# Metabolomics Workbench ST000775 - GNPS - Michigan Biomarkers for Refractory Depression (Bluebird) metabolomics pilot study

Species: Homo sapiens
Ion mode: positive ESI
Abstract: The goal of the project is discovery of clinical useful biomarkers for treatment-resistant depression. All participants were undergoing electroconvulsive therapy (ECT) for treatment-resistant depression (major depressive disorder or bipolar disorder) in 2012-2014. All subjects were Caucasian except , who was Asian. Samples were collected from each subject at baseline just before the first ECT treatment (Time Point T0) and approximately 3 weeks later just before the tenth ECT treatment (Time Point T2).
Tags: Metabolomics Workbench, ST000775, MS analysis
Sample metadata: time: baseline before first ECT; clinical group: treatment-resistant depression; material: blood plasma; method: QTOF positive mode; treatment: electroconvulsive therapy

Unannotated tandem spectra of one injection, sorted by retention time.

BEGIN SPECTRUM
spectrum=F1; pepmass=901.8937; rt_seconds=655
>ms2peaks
600.4977(6)
601.5160(51)
602.5191(100)
602.6149(47)
603.5295(28)
604.5352(52)
884.7740(23)
884.8778(10)
END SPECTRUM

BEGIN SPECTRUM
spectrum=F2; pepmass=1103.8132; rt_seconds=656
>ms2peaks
195.0371(9)
739.8665(5)
830.6948(7)
909.7336(12)
909.7844(100)
1008.5768(16)
1008.6238(6)
1022.5710(6)
1022.6094(17)
1043.7511(6)
1086.6858(8)
1103.8173(27)
END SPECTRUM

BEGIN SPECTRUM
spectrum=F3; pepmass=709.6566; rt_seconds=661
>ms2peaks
59.0632(37)
133.0884(2)
177.1180(3)
410.3788(2)
700.9218(5)
701.4106(2)
709.6563(100)
END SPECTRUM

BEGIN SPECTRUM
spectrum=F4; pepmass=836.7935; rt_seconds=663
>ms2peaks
537.5195(82)
551.4976(5)
563.5358(100)
565.5451(8)
577.5182(19)
819.7756(16)
836.7972(60)
END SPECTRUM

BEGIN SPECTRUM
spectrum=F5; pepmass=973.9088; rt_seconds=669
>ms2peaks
59.0632(16)
576.5109(8)
601.5120(12)
602.5239(27)
603.5089(5)
603.5385(13)
604.5410(35)
673.6056(37)
674.6102(100)
675.6207(9)
675.6740(5)
676.6170(29)
700.6130(4)
947.7868(4)
956.8649(18)
END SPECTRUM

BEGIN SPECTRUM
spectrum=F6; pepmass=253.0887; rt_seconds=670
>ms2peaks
59.0635(46)
116.9685(79)
134.9782(6)
195.0363(100)
253.0875(15)
END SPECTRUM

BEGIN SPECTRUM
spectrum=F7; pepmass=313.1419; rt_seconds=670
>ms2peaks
59.0634(5)
65.0380(5)
91.0557(83)
105.0287(14)
119.0852(5)
144.9868(4)
149.0236(100)
187.0346(11)
195.0259(4)
205.0864(25)
217.0290(7)
267.1131(6)
269.0314(10)
284.0882(6)
295.0947(16)
END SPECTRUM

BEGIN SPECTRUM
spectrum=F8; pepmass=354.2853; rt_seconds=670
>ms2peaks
59.0517(10)
87.0450(7)
101.1023(3)
103.0770(52)
163.1351(6)
175.1326(31)
195.0459(4)
196.0509(5)
232.9823(3)
233.9848(4)
271.9743(2)
273.2603(3)
294.0096(3)
319.2653(3)
337.2633(3)
337.2721(3)
354.2871(100)
END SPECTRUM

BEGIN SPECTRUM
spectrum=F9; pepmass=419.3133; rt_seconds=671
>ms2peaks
57.0741(10)
71.0893(26)
85.1031(16)
116.9708(8)
121.0300(5)
127.1493(31)
149.0220(100)
149.0421(12)
167.0353(9)
195.0355(48)
195.0683(6)
225.1615(4)
232.9834(4)
237.0838(10)
250.9828(4)
275.1619(20)
293.1672(5)
293.1797(36)
299.0189(10)
314.9871(39)
359.0124(11)
384.2847(5)
384.2988(31)
384.3552(8)
419.3121(63)
END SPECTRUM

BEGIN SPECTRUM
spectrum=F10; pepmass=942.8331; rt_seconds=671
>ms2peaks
59.0622(1)
469.3972(1)
575.4938(2)
577.5171(4)
593.5831(2)
601.5035(2)
602.5118(1)
603.5341(12)
621.5626(2)
621.5932(1)
628.5402(1)
641.5677(2)
643.5602(16)
645.5717(10)
645.6178(1)
647.5831(1)
647.6484(1)
669.5653(4)
669.6033(1)
671.5922(1)
671.6132(1)
882.5706(2)
925.8229(1)
925.8512(1)
939.8813(1)
942.8267(100)
END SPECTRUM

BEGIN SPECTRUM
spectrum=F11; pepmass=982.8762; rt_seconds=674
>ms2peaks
601.5142(18)
602.5123(1)
629.5376(1)
681.5668(1)
682.5820(1)
683.5930(18)
685.6034(13)
685.6381(1)
788.6144(2)
788.6880(1)
919.6002(1)
965.8276(2)
982.8694(100)
END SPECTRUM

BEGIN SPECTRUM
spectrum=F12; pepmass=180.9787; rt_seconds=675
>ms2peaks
54.9918(7)
61.0675(17)
64.9293(16)
71.9555(12)
77.0383(8)
83.0514(9)
95.0633(9)
98.9724(42)
98.9787(100)
103.1108(5)
105.0307(30)
120.9614(5)
121.9538(5)
122.9795(43)
124.1054(21)
140.0084(29)
145.1038(23)
150.9881(18)
163.9658(49)
164.1338(69)
165.0882(12)
END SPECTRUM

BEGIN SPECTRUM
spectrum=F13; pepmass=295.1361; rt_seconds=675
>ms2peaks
116.9690(55)
134.9783(6)
195.0358(100)
237.0832(99)
295.1373(5)
END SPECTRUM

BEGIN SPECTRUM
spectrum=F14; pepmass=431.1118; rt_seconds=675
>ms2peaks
116.9682(17)
195.0357(73)
237.0830(100)
431.1107(10)
END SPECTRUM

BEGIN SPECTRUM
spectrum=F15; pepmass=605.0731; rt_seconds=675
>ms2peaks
217.0164(100)
411.0466(75)
605.0693(11)
END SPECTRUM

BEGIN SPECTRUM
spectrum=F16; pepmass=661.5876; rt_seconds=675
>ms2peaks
195.0631(1)
293.2517(4)
398.2208(2)
661.5915(100)
END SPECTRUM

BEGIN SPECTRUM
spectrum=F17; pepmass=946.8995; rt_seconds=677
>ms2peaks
547.4733(6)
561.4800(5)
575.5024(41)
577.5137(50)
578.5164(6)
591.5392(6)
603.5302(18)
605.5500(18)
645.5763(26)
646.5788(5)
647.5922(100)
649.6109(39)
659.5984(6)
661.6063(13)
672.5947(5)
673.6124(82)
675.6284(44)
689.6399(6)
929.8458(5)
END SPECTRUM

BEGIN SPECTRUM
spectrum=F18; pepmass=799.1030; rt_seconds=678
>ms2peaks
217.0186(65)
411.0467(100)
587.0569(4)
605.0717(30)
799.1008(17)
END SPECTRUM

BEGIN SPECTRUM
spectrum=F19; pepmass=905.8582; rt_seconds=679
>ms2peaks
578.5181(4)
603.5335(27)
604.5350(62)
605.5480(50)
606.5473(100)
632.5673(6)
888.8094(8)
END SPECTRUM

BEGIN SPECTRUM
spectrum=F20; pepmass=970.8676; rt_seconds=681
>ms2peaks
603.5334(20)
671.5986(35)
672.6349(5)
673.6317(10)
697.6041(2)
910.5873(1)
953.8648(4)
970.8755(100)
END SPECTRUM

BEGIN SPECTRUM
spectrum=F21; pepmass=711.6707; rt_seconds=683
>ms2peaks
59.0648(100)
100.1120(10)
411.3344(27)
411.3845(7)
711.6771(71)
END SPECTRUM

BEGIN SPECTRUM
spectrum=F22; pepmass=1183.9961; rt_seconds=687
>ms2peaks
429.3705(77)
430.3775(3)
445.3675(24)
1183.9824(100)
END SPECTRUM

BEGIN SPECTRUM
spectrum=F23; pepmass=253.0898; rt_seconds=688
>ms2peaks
59.0637(41)
116.9689(76)
134.9783(8)
195.0368(100)
253.0890(11)
END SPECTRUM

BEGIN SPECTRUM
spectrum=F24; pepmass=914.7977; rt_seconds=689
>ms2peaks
165.0917(11)
429.3693(8)
486.4270(19)
914.7878(100)
END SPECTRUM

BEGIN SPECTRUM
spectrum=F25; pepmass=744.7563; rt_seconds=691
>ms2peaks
71.0898(3)
184.0731(21)
195.0398(4)
279.2304(5)
447.4853(31)
464.5033(5)
464.5221(10)
603.5225(12)
647.4612(3)
684.3888(9)
685.0627(6)
703.5596(5)
709.6258(6)
727.5296(4)
727.7291(85)
744.7581(100)
END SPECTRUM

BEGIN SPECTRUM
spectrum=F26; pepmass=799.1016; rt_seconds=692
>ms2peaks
217.0182(57)
411.0461(100)
587.0608(4)
605.0697(37)
799.1005(19)
END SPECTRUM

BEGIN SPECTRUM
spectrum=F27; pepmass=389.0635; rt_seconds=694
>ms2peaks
116.9689(28)
134.9790(4)
195.0370(100)
371.0541(21)
389.0656(7)
END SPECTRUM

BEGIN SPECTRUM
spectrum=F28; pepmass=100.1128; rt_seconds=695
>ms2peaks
55.0577(100)
83.0879(75)
100.1150(51)
END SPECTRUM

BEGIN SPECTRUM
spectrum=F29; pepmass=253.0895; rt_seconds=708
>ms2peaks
59.0634(42)
116.9688(75)
134.9789(6)
195.0363(100)
253.0893(12)
END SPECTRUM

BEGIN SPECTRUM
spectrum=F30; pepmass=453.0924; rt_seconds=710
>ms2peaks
217.0175(29)
259.0644(100)
453.0926(26)
END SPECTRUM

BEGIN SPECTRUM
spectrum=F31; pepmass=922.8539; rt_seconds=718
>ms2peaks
367.3347(2)
369.3524(7)
577.5214(2)
623.5750(50)
649.5914(36)
922.8578(100)
END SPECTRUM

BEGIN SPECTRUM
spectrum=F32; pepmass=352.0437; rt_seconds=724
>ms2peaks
59.0639(7)
146.8740(16)
148.8890(25)
195.0366(8)
232.9826(100)
250.9936(15)
292.0280(4)
293.0043(65)
311.0149(7)
335.2807(6)
352.0433(17)
END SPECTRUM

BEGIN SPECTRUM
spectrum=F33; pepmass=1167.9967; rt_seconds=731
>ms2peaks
429.3720(100)
445.3668(40)
503.4193(6)
1167.9930(89)
END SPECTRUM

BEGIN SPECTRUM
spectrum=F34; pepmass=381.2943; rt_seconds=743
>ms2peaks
195.0361(4)
217.0172(7)
238.9999(100)
260.9601(13)
303.9758(13)
320.9528(6)
321.0026(73)
381.2993(58)
END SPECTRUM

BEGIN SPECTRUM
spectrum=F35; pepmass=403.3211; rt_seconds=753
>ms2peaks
59.0643(14)
116.9715(6)
167.1561(12)
195.0348(30)
209.0528(8)
209.0726(9)
209.1884(11)
217.0172(37)
229.9965(8)
237.0851(6)
238.9204(10)
238.9992(100)
240.9071(6)
262.9799(18)
264.9576(7)
282.9300(19)
282.9591(19)
284.2639(11)
298.9553(7)
298.9908(6)
299.0093(6)
320.9376(17)
321.0012(44)
342.9574(59)
343.0786(7)
343.1217(5)
343.1381(9)
343.1986(9)
343.2254(13)
344.9826(10)
345.0761(5)
385.3367(23)
385.9744(17)
386.2834(6)
386.3038(20)
386.3385(6)
END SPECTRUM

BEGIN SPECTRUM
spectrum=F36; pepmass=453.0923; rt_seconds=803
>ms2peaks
217.0172(30)
259.0641(100)
453.0921(28)
END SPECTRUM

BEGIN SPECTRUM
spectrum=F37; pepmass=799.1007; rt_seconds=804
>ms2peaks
217.0180(62)
411.0457(100)
587.0583(5)
605.0738(31)
799.1014(17)
END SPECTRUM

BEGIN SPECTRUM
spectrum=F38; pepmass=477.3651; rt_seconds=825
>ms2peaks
59.0628(37)
116.9701(4)
133.0860(4)
195.0355(31)
217.0180(21)
223.0253(11)
226.9828(3)
237.0889(4)
254.8949(5)
259.0687(3)
263.0574(5)
263.0916(5)
269.0335(4)
283.1445(3)
283.2246(10)
298.8808(3)
314.9908(5)
345.0936(10)
356.9408(6)
356.9652(4)
357.0028(14)
372.9467(6)
372.9673(9)
372.9875(4)
373.0072(5)
374.9301(3)
390.9995(5)
398.9728(3)
416.9586(11)
416.9882(9)
417.0526(53)
417.1600(10)
442.3178(6)
442.3420(4)
460.2625(5)
477.3696(100)
END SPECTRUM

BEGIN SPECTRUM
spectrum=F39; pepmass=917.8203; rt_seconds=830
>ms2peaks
59.0632(6)
613.8807(3)
723.4915(1)
723.6225(1)
813.8274(1)
832.5798(2)
835.6527(1)
840.4820(1)
857.7039(1)
917.8220(100)
END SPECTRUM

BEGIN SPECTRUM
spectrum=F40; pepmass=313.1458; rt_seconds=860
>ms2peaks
59.0608(4)
91.0555(89)
105.0304(13)
149.0232(100)
187.0352(7)
205.0872(31)
226.9908(8)
252.9059(4)
267.0925(10)
269.0341(18)
284.1013(9)
295.0875(19)
296.1856(6)
END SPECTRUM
